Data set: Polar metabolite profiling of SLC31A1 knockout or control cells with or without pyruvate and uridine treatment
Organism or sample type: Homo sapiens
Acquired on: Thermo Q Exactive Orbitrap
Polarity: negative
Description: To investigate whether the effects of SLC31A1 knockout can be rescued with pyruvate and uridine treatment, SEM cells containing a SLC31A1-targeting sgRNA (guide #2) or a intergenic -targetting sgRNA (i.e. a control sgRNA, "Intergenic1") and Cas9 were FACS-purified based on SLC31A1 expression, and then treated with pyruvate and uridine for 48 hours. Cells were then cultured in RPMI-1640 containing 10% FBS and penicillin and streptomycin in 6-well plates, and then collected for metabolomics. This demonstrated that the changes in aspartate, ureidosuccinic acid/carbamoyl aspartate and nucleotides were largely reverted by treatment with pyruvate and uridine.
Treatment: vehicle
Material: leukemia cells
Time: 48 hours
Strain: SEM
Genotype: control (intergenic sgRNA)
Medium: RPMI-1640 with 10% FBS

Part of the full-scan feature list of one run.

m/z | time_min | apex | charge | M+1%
94.981 | 0.22 | 2.7e6 | - | -
94.981 | 0.58 | 2.8e6 | - | -
94.981 | 0.65 | 2.8e6 | - | -
885.556 | 1.50 | 2.7e6 | 1 | 52
325.185 | 1.54 | 1.6e6 | 1 | 22
379.007 | 1.55 | 1.0e8 | 1 | 17
333.014 | 1.55 | 1.2e7 | 1 | 15
283.264 | 1.55 | 9.5e6 | 1 | 19
350.976 | 1.55 | 5.5e6 | 1 | 15
242.013 | 1.55 | 5.5e6 | 1 | 10
332.006 | 1.55 | 1.9e6 | - | -
349.009 | 1.55 | 1.5e6 | - | -
422.997 | 1.57 | 9.9e7 | 1 | 19
226.018 | 1.57 | 3.6e7 | 1 | 9
153.997 | 1.57 | 2.7e7 | 1 | 7
255.233 | 1.57 | 1.2e7 | 1 | 19
306.986 | 1.57 | 9.4e6 | 1 | 11
847.007 | 1.57 | 4.6e6 | 1 | 42
152.989 | 1.57 | 2.0e6 | - | -
374.246 | 1.64 | 2.2e6 | 1 | 23
547.963 | 1.84 | 2.5e6 | 1 | 25
157.123 | 1.94 | 1.6e6 | - | -
346.051 | 2.09 | 2.1e6 | - | -
646.988 | 2.22 | 5.3e6 | 1 | 29
155.986 | 2.24 | 6.4e6 | 1 | 5
161.036 | 2.24 | 2.1e6 | 1 | 7
135.056 | 2.29 | 9.6e7 | 1 | 8
165.067 | 2.29 | 5.1e6 | 1 | 7
237.052 | 2.29 | 4.4e6 | 1 | 9
121.041 | 2.29 | 2.9e6 | 1 | 6
461.041 | 2.29 | 2.3e6 | 1 | 20
149.036 | 2.29 | 1.8e6 | 1 | 8
446.972 | 2.44 | 1.2e7 | - | -
170.001 | 2.44 | 3.1e6 | - | -
178.992 | 2.47 | 6.4e7 | - | -
193.008 | 2.47 | 1.6e7 | 1 | 9
169.992 | 2.47 | 7.2e6 | - | -
180.988 | 2.47 | 2.9e6 | - | -
138.020 | 2.47 | 2.2e6 | - | -
171.999 | 2.49 | 1.5e6 | 1 | 9
120.999 | 2.54 | 1.6e7 | - | -
179.996 | 2.54 | 4.8e6 | - | -
147.020 | 2.54 | 2.9e6 | - | -
148.994 | 2.57 | 5.4e7 | 1 | 7
161.989 | 2.57 | 2.1e6 | - | -
136.060 | 2.62 | 3.3e6 | - | -
122.007 | 2.64 | 3.4e6 | 1 | 6
222.982 | 2.67 | 1.4e7 | - | -
447.975 | 2.67 | 2.4e6 | - | -
164.989 | 2.69 | 3.9e6 | - | -
121.041 | 2.69 | 1.9e6 | - | -
94.981 | 2.72 | 3.4e6 | - | -
169.992 | 2.84 | 6.0e6 | - | -
319.970 | 2.89 | 1.7e6 | 1 | 15
410.961 | 2.97 | 6.0e6 | - | -
381.970 | 2.97 | 2.5e6 | 1 | 15
460.905 | 2.97 | 2.4e6 | - | -
170.010 | 2.99 | 3.4e6 | 1 | 8
124.991 | 2.99 | 1.7e6 | - | -
458.909 | 3.01 | 1.4e7 | 1 | 17
122.991 | 3.06 | 7.1e6 | - | -
365.975 | 3.09 | 8.1e6 | 1 | 15
161.989 | 3.09 | 1.8e6 | - | -
110.991 | 3.11 | 3.5e6 | - | -
274.984 | 3.13 | 1.7e6 | - | -
150.002 | 3.16 | 5.5e6 | - | -
854.889 | 3.16 | 1.8e6 | 1 | 35
426.938 | 3.18 | 1.5e8 | 1 | 17
292.965 | 3.18 | 9.9e6 | - | -
338.958 | 3.18 | 7.6e6 | 1 | 14
153.993 | 3.19 | 2.9e6 | - | -
124.994 | 3.21 | 3.9e6 | 1 | 7
122.991 | 3.24 | 1.5e7 | - | -
228.951 | 3.24 | 7.7e6 | 1 | 6
186.957 | 3.24 | 5.0e6 | 1 | 7
185.965 | 3.24 | 4.2e6 | - | -
156.959 | 3.29 | 2.9e6 | - | -
111.009 | 3.29 | 1.8e6 | - | -
822.914 | 3.31 | 3.9e6 | 1 | 38
184.961 | 3.33 | 6.0e7 | - | -
154.963 | 3.33 | 2.7e7 | 1 | 7
129.019 | 3.33 | 1.5e7 | 1 | 6
101.024 | 3.33 | 1.8e6 | - | -
142.963 | 3.33 | 1.6e6 | - | -
382.948 | 3.35 | 2.9e6 | 1 | 19
126.968 | 3.36 | 1.1e7 | - | -
123.999 | 3.36 | 2.4e6 | - | -
289.954 | 3.36 | 2.2e6 | - | -
106.996 | 3.38 | 2.3e6 | - | -
99.009 | 3.38 | 1.8e6 | - | -
139.989 | 3.41 | 8.2e6 | - | -
398.958 | 3.43 | 2.6e6 | - | -
153.993 | 3.43 | 7.0e6 | - | -
94.996 | 3.43 | 2.4e6 | - | -
106.996 | 3.48 | 2.5e6 | - | -
394.753 | 3.48 | 1.7e6 | - | -
257.959 | 3.50 | 3.0e6 | - | -
110.991 | 3.51 | 1.9e7 | - | -
153.993 | 3.51 | 8.2e6 | - | -
395.008 | 3.52 | 4.0e6 | - | -
395.000 | 3.53 | 2.8e6 | - | -
138.968 | 3.53 | 1.8e6 | - | -
618.958 | 3.53 | 1.6e6 | - | -
262.984 | 3.53 | 1.5e6 | - | -
395.170 | 3.55 | 2.2e6 | - | -
123.999 | 3.55 | 4.4e6 | - | -
123.056 | 3.55 | 2.2e6 | - | -
197.481 | 3.58 | 2.3e6 | - | -
258.010 | 3.62 | 5.5e6 | - | -
140.982 | 3.63 | 1.0e7 | - | -
124.994 | 3.63 | 9.0e6 | - | -
106.996 | 3.63 | 3.5e6 | - | -
257.872 | 3.65 | 4.9e6 | - | -
394.759 | 3.65 | 2.8e6 | - | -
215.988 | 3.65 | 2.0e6 | - | -
394.896 | 3.67 | 2.3e6 | - | -
277.991 | 3.67 | 2.0e6 | - | -
153.993 | 3.68 | 9.3e6 | - | -
258.096 | 3.68 | 3.2e6 | - | -
153.067 | 3.68 | 2.3e6 | - | -
394.987 | 3.70 | 5.1e6 | - | -
110.991 | 3.75 | 2.5e7 | - | -
94.996 | 3.75 | 3.8e6 | - | -
395.180 | 3.75 | 2.6e6 | - | -
87.996 | 3.75 | 1.7e6 | - | -
175.486 | 3.78 | 2.5e6 | - | -
153.993 | 3.82 | 1.0e7 | 1 | 13
154.003 | 3.85 | 1.9e6 | - | -
229.999 | 3.85 | 1.8e6 | - | -
168.046 | 3.85 | 1.6e6 | - | -
395.173 | 3.87 | 3.2e6 | - | -
153.988 | 3.87 | 2.4e6 | - | -
153.993 | 3.90 | 1.1e7 | - | -
258.092 | 3.90 | 5.3e6 | - | -
212.018 | 3.90 | 2.5e6 | - | -
262.983 | 3.90 | 1.9e6 | - | -
106.996 | 3.92 | 3.9e6 | - | -
175.982 | 3.92 | 2.1e6 | - | -
110.991 | 3.95 | 2.7e7 | 1 | 10
138.991 | 3.95 | 2.5e6 | - | -
87.996 | 3.95 | 2.4e6 | - | -
258.019 | 3.97 | 2.9e6 | - | -
257.937 | 3.97 | 2.0e6 | - | -
154.993 | 3.97 | 1.5e6 | - | -
395.036 | 3.99 | 3.5e6 | - | -
395.182 | 4.00 | 2.6e6 | - | -
138.968 | 4.00 | 2.0e6 | - | -
215.988 | 4.00 | 1.9e6 | - | -
395.008 | 4.02 | 5.8e6 | - | -
395.000 | 4.02 | 3.7e6 | - | -
307.023 | 4.04 | 2.1e6 | - | -
154.996 | 4.05 | 2.4e6 | - | -
205.974 | 4.05 | 2.3e6 | - | -
243.985 | 4.05 | 2.1e6 | - | -
353.975 | 4.05 | 2.1e6 | - | -
106.996 | 4.07 | 5.3e6 | - | -
258.096 | 4.07 | 4.0e6 | - | -
200.013 | 4.07 | 2.5e6 | - | -
198.014 | 4.07 | 2.4e6 | - | -
258.010 | 4.09 | 7.9e6 | - | -
229.960 | 4.09 | 4.7e6 | - | -
153.988 | 4.09 | 2.5e6 | - | -
228.008 | 4.09 | 1.8e6 | - | -
123.999 | 4.12 | 7.1e6 | - | -
87.996 | 4.12 | 3.6e6 | - | -
352.981 | 4.12 | 2.3e6 | - | -
197.006 | 4.12 | 1.6e6 | - | -
258.026 | 4.14 | 2.2e6 | - | -
177.979 | 4.14 | 3.6e6 | - | -
225.997 | 4.14 | 3.1e6 | - | -
153.993 | 4.17 | 1.1e7 | - | -
107.991 | 4.17 | 7.1e6 | - | -
261.974 | 4.17 | 4.3e6 | - | -
176.984 | 4.17 | 2.0e6 | - | -
222.982 | 4.17 | 1.7e6 | - | -
394.924 | 4.19 | 6.3e6 | - | -
258.019 | 4.19 | 3.6e6 | - | -
277.992 | 4.19 | 3.0e6 | - | -
350.976 | 4.19 | 1.4e8 | - | -
352.971 | 4.19 | 1.3e7 | - | -
154.985 | 4.19 | 1.0e7 | - | -
188.984 | 4.19 | 2.2e6 | - | -
197.481 | 4.19 | 2.1e6 | - | -
307.015 | 4.21 | 1.8e6 | - | -
257.963 | 4.22 | 6.4e6 | - | -
120.999 | 4.22 | 4.8e6 | - | -
398.958 | 4.22 | 4.3e6 | - | -
232.986 | 4.22 | 3.9e6 | - | -
87.996 | 4.22 | 3.1e6 | - | -
228.008 | 4.22 | 2.1e6 | - | -
258.010 | 4.24 | 8.4e6 | - | -
258.004 | 4.24 | 5.5e6 | - | -
258.096 | 4.24 | 4.3e6 | - | -
395.183 | 4.24 | 2.6e6 | - | -
394.882 | 4.26 | 2.3e6 | - | -
205.987 | 4.27 | 1.1e7 | - | -
822.914 | 4.27 | 2.3e6 | - | -
395.167 | 4.29 | 2.7e6 | - | -
305.970 | 4.29 | 4.6e6 | - | -
394.750 | 4.29 | 2.7e6 | - | -
